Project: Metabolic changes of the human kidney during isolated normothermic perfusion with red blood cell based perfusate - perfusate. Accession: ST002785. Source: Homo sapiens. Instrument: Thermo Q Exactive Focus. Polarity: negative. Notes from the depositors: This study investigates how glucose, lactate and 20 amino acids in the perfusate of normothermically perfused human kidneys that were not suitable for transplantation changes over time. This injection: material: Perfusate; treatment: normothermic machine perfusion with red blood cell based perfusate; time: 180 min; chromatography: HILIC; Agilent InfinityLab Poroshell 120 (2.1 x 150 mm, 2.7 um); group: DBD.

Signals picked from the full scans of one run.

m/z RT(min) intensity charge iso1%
188.101 10.68 5.1e4 - -
125.900 10.68 3.1e4 - -
119.001 10.69 4.4e4 - -
615.174 10.69 4.4e4 - -
215.092 10.71 3.3e4 - -
436.059 10.71 3.2e4 - -
171.030 10.72 3.3e4 - -
230.039 10.72 3.0e4 - -
189.013 10.72 1.2e5 - -
278.000 10.72 9.1e4 - -
151.026 10.73 1.9e5 - -
189.076 10.73 8.6e4 - -
272.062 10.73 5.9e4 - -
122.032 10.73 5.0e4 - -
187.024 10.73 4.9e4 - -
203.092 10.73 4.3e4 - -
231.087 10.73 3.6e4 - -
272.026 10.73 3.3e4 - -
125.900 10.73 3.2e4 - -
290.036 10.74 1.5e5 1 9
231.059 10.74 7.9e4 - -
201.076 10.74 3.5e4 - -
203.056 10.75 1.1e5 - -
404.104 10.75 8.5e4 - -
200.023 10.75 3.6e4 - -
250.104 10.75 3.2e4 - -
144.027 10.75 3.9e4 - -
125.899 10.76 3.0e4 - -
165.040 10.77 2.3e5 - -
235.953 10.77 1.7e5 - -
143.071 10.77 8.6e4 - -
173.045 10.77 7.5e4 - -
192.911 10.77 5.9e4 - -
263.113 10.77 5.4e4 - -
237.949 10.77 4.6e4 - -
233.103 10.77 4.3e4 - -
217.071 10.77 4.2e4 - -
146.065 10.77 4.2e4 - -
152.033 10.77 4.1e4 - -
219.087 10.77 3.9e4 - -
341.108 10.77 3.0e4 - -
395.012 10.77 7.8e4 - -
141.960 10.77 3.1e4 - -
190.018 10.77 3.0e4 - -
219.051 10.77 2.9e4 - -
203.960 10.78 7.8e4 - -
132.030 10.78 6.9e4 - -
249.098 10.78 3.5e4 - -
272.883 10.78 3.1e4 - -
139.016 10.78 2.3e5 - -
175.024 10.78 1.3e5 - -
189.040 10.78 9.3e4 - -
160.025 10.78 9.2e4 - -
298.028 10.78 8.6e4 - -
284.919 10.78 8.6e4 - -
202.012 10.78 8.3e4 - -
161.913 10.78 6.9e4 - -
159.030 10.78 5.8e4 - -
292.114 10.78 5.7e4 - -
159.970 10.78 5.6e4 - -
196.902 10.78 4.9e4 - -
122.032 10.78 4.1e4 - -
204.051 10.78 3.6e4 - -
158.993 10.78 3.3e4 - -
281.027 10.78 3.0e4 - -
235.896 10.78 3.0e4 - -
157.014 10.78 3.0e4 - -
195.905 10.79 1.8e5 - -
205.035 10.79 1.7e5 - -
240.000 10.79 1.6e5 - -
232.046 10.79 1.6e5 1 10
172.967 10.79 5.3e4 - -
218.067 10.79 4.3e4 - -
202.945 10.79 4.3e4 - -
157.986 10.79 4.0e4 - -
152.986 10.79 3.7e4 - -
74.025 10.80 1.0e5 - -
127.051 10.80 8.0e4 - -
202.035 10.80 5.0e4 - -
377.001 10.80 4.6e4 - -
118.927 10.80 3.4e4 - -
195.992 10.80 3.0e4 - -
245.971 10.80 2.8e4 - -
389.037 10.80 2.5e5 1 17
138.970 10.80 2.4e5 - -
238.941 10.80 1.9e5 - -
308.079 10.80 9.9e4 - -
118.999 10.80 4.8e4 - -
222.947 10.80 4.2e4 - -
190.035 10.80 3.1e4 - -
461.077 10.81 1.9e5 1 17
182.996 10.81 1.3e5 - -
191.019 10.81 1.3e5 - -
168.980 10.81 8.5e4 - -
272.892 10.81 7.6e4 - -
161.009 10.81 7.1e4 - -
388.041 10.81 6.4e4 - -
460.080 10.81 4.8e4 - -
335.074 10.81 4.0e4 - -
125.900 10.81 3.8e4 - -
96.986 10.81 3.7e4 - -
180.900 10.81 3.3e4 - -
355.088 10.81 3.2e4 - -
307.083 10.81 3.2e4 - -
319.030 10.81 5.8e4 - -
207.014 10.81 4.7e4 - -
195.915 10.81 4.5e4 - -
370.957 10.81 3.5e4 - -
189.004 10.81 3.0e4 - -
214.965 10.81 2.8e4 - -
294.976 10.82 1.8e5 1 11
391.120 10.82 1.5e5 1 18
551.090 10.82 7.2e4 1 32
75.009 10.82 3.6e4 - -
368.959 10.82 3.1e4 - -
399.094 10.83 2.5e5 1 15
315.041 10.83 1.9e5 1 14
398.098 10.83 6.9e4 - -
401.129 10.83 4.8e4 - -
391.108 10.83 8.9e4 - -
186.038 10.83 8.1e4 - -
453.101 10.83 7.9e4 1 20
497.127 10.83 4.5e4 - -
563.152 10.83 4.2e4 - -
223.042 10.84 5.4e4 - -
562.150 10.85 1.4e5 - -
75.008 10.86 3.5e4 - -
560.151 10.87 1.7e5 - -
553.161 10.87 1.3e5 - -
459.031 10.87 3.3e4 - -
716.215 10.87 7.2e4 - -
385.095 10.87 7.1e4 - -
158.009 10.87 3.8e4 - -
308.995 10.87 3.4e4 - -
243.049 10.87 3.2e4 - -
533.066 10.87 3.1e4 - -
455.034 10.87 3.0e4 - -
113.035 10.88 3.0e4 - -
130.022 10.89 1.5e5 - -
220.119 10.89 1.4e5 - -
146.082 10.89 3.2e4 - -
554.165 10.90 3.2e4 - -
452.044 10.90 3.5e4 - -
119.001 10.91 4.2e4 - -
96.986 10.91 3.6e4 - -
125.900 10.91 3.5e4 - -
258.005 10.92 3.2e4 - -
722.201 10.92 1.0e5 - -
348.172 10.92 3.3e4 - -
131.023 10.92 2.8e4 - -
119.069 10.93 5.5e4 - -
706.110 10.93 2.4e5 - -
636.084 10.93 9.9e4 - -
123.027 10.93 5.8e4 - -
369.982 10.94 2.0e5 - -
328.991 10.95 4.0e4 - -
229.001 10.95 3.2e4 - -
122.032 10.95 3.1e4 - -
644.188 10.96 1.8e5 - -
635.085 10.96 1.5e5 - -
439.106 10.96 1.5e5 - -
696.009 10.96 1.5e5 - -
471.048 10.96 1.4e5 - -
707.109 10.96 1.2e5 - -
290.005 10.96 2.9e4 - -
317.039 10.96 9.8e4 2 48
379.085 10.96 6.4e4 - -
175.994 10.96 6.3e4 - -
119.070 10.96 4.8e4 - -
258.015 10.96 3.1e4 - -
697.007 10.97 1.6e5 1 53
353.996 10.97 1.5e5 - -
458.030 10.97 1.1e5 - -
370.978 10.97 7.1e4 - -
282.961 10.97 4.5e4 - -
637.084 10.97 4.5e4 1 45
187.061 10.97 4.4e4 - -
75.008 10.97 3.6e4 - -
125.900 10.97 3.3e4 - -
171.499 10.97 3.0e4 - -
705.111 10.97 1.9e5 - -
174.994 10.97 1.4e5 - -
405.101 10.97 1.2e5 - -
344.005 10.97 1.1e5 1 17
695.010 10.97 8.0e4 - -
302.005 10.97 4.0e4 - -
440.109 10.97 3.4e4 - -
708.111 10.97 3.2e4 - -
645.190 10.98 6.1e4 1 42
479.016 10.98 3.3e4 - -
194.927 10.99 1.3e5 - -
252.914 10.99 3.9e4 - -
457.065 10.99 1.3e5 - -
196.885 10.99 1.1e5 - -
444.176 10.99 8.8e4 - -
360.110 10.99 7.2e4 - -
316.540 10.99 6.4e4 - -
96.957 10.99 5.2e4 - -
140.986 10.99 4.4e4 - -
368.984 11.00 1.7e5 - -
